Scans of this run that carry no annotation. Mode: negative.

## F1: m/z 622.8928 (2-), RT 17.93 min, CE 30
strong [> 25 %]: 112.9853	180.9727	248.9602	316.9474
weak [≤ 25 %]: 95.3708	118.0864	126.6373	139.0593	148.8525	173.4883	187.9297	226.0152	238.6239	256.2640	350.8434	384.9352	406.0602	418.8297	419.5219	452.9224	520.9105	697.5452	767.8870	899.6493	964.0060	980.1221

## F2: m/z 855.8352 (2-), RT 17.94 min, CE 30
strong [> 25 %]: 112.9853	173.4832	173.4929	180.9721	238.9315	248.9603	306.9188	316.9477	374.9044	384.9356
weak [≤ 25 %]: 81.5641	81.6953	86.3249	103.5933	121.0593	237.8793	433.9746	442.8919	497.2885	540.5648	1103.7162

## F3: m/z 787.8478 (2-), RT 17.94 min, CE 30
strong [> 25 %]: 112.9852	173.4868	180.9725	238.9315	248.9599	306.9189	316.9476
weak [≤ 25 %]: 77.3932	79.6735	95.3889	102.9566	112.0950	160.5002	206.4099	213.7504	249.4776	281.7906	302.9263	374.9055	384.9348	442.8960	452.9208	510.8810	1286.7782

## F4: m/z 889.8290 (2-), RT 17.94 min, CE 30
strong [> 25 %]: 112.9854	148.8133	148.8216	148.8305	148.8396	148.8482	148.8562	173.4878	180.9722	248.9597	316.9473
weak [≤ 25 %]: 90.9367	92.1552	148.8053	148.8806	180.2198	238.9311	266.5301	276.2703	295.0429	306.9185	384.9356	483.6797	573.2781	841.4610	938.2794	1021.9849	1622.4823

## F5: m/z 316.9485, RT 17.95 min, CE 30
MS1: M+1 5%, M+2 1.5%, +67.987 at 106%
strong [> 25 %]: 112.9849

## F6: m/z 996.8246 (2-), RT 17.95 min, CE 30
strong [> 25 %]: 112.9854	173.4872	180.9723	248.9603	316.9475	384.9345	452.9223
weak [≤ 25 %]: 84.0708	87.9828	121.2002	122.2912	154.9693	161.9328	165.2485	205.3125	266.1256	324.8728	333.6758	338.6701	520.9113	588.9009	753.5767	838.2631	1097.8247	1570.2833	1696.3491

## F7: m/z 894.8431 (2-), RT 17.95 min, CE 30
strong [> 25 %]: 112.9854	173.4917	180.9725	248.9603	316.9478	384.9339	452.9226
weak [≤ 25 %]: 167.5911	173.4822	201.6334	207.3300	209.3419	234.3792	437.4606	520.9094	588.8983	630.4069	673.4442	720.3002	830.8947	840.2175	1001.3820	1539.8079

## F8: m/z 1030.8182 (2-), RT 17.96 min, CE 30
strong [> 25 %]: 112.9853	173.4842	248.9597	316.9472	384.9357
weak [≤ 25 %]: 78.3705	80.5714	81.6813	84.4919	114.3227	122.9155	156.6209	158.9540	173.4933	180.9725	296.2212	588.4215	961.7002	1043.8531	1389.4862	1648.0950

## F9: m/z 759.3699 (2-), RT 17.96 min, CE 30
strong [> 25 %]: 112.9853	180.9726	248.9602	316.9473	384.9347
weak [≤ 25 %]: 118.4590	161.4734	173.4885	223.0644	249.9637	317.9509	324.1891	353.4493	385.9391	409.3990	452.9220	499.4312	520.9085	547.0414	566.0577	588.8961	645.6045	653.3801	768.8994	821.3195	995.7026	1158.3147	1170.8802

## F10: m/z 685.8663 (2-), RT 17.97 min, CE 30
strong [> 25 %]: 112.9854	173.4871	238.9315	248.9603	306.9185	316.9475
weak [≤ 25 %]: 77.8553	79.6216	92.5274	102.9561	107.2842	124.5186	179.2977	180.9722	187.9721	194.8809	201.6139	243.3891	374.9059	384.9345	442.8932	444.6039	482.6235	519.8357

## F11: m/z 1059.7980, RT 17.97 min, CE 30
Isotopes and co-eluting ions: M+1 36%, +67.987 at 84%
strong [> 25 %]: 112.9854	248.9602	316.9468
weak [≤ 25 %]: 116.8963	130.0118	238.9317	298.0616	310.2656	594.6029	780.2861

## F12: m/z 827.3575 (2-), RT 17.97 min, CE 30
strong [> 25 %]: 112.9854	180.9727	248.9602	316.9474	384.9347	452.9221
weak [≤ 25 %]: 128.3985	137.0615	148.7998	148.8071	148.8148	148.8228	148.8310	148.8397	148.8475	148.8558	173.4907	317.9516	385.9380	458.5890	520.9111	588.8972	656.8870	681.9865	1132.3047	1276.7874	1298.7948	1376.4178

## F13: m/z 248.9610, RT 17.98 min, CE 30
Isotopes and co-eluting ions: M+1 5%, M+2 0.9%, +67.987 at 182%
strong [> 25 %]: 112.9852

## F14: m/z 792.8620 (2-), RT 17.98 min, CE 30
strong [> 25 %]: 112.9853	248.9602	316.9474	384.9347
weak [≤ 25 %]: 173.4817	173.4914	180.9728	452.9224	520.9095	588.8976

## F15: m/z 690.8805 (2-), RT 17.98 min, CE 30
strong [> 25 %]: 112.9853	180.9727	248.9602	316.9474	384.9350
weak [≤ 25 %]: 76.5037	88.8816	91.4735	106.0980	121.9508	126.0403	173.4871	202.4005	216.9745	288.0010	295.6529	350.8431	354.0935	371.1786	407.0369	418.8299	452.9223	474.5753	520.9105	536.7669	736.9884	776.3705	905.5593

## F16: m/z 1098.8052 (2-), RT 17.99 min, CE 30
strong [> 25 %]: 112.9855	173.4814	173.4906	248.9610	316.9487
weak [≤ 25 %]: 83.7819	135.0863	138.0528	158.3213	180.9730	292.9058	304.4456	309.1899	376.8828	382.5215	452.9211	453.6425	480.2973	512.2748	520.9114	1386.2629

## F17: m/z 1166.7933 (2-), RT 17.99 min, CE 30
strong [> 25 %]: 112.9852	173.4845	248.9602	316.9471	408.3671
weak [≤ 25 %]: 90.9855	91.7821	108.0939	133.5016	154.2915	180.9725	214.6696	240.7289	243.4135	250.0111	283.2283	297.0498	315.7315	349.1937	357.5472	411.6053	618.4335	840.4949	898.8829	1116.1836	1170.8354	1328.4882	1510.1359

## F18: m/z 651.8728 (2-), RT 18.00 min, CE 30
strong [> 25 %]: 112.9854	173.4892	180.9727	238.9314	248.9605	306.9189	316.9474
weak [≤ 25 %]: 102.9564	114.5720	119.7282	159.4520	170.9440	194.9966	199.4229	233.8407	294.4721	294.7281	313.3778	374.9062	384.9344	442.8931	461.6125	514.9553	539.3309	586.1165	668.5688	748.8303	834.7560

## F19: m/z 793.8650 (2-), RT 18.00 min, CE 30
strong [> 25 %]: 112.9853	248.9603	249.9637	316.9474	317.9513	384.9347
weak [≤ 25 %]: 85.7775	108.4573	129.2932	173.4871	180.9726	181.9757	250.4928	265.0272	385.9381	403.8603	408.7498	452.9239	453.9250	520.9106	530.0939	636.3910	678.6365	727.9648	728.5502	959.9199	1110.0562	1570.1499

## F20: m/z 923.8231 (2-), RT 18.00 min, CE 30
strong [> 25 %]: 112.9853	173.4828	173.4923	180.9721	248.9602	306.9183	316.9475	1696.4384	1752.9941
weak [≤ 25 %]: 79.4682	97.8684	102.9565	155.5394	238.9309	384.9358	1532.3395	1586.9497

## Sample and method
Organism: Helicoverpa armigera
Mass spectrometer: Thermo Fusion Tribrid Orbitrap
Time: early response (0.5-6 h)
Method: negative mode
Medium: artificial diet
Treatment: artificial diet (control)
Material: whole larvae
Sample: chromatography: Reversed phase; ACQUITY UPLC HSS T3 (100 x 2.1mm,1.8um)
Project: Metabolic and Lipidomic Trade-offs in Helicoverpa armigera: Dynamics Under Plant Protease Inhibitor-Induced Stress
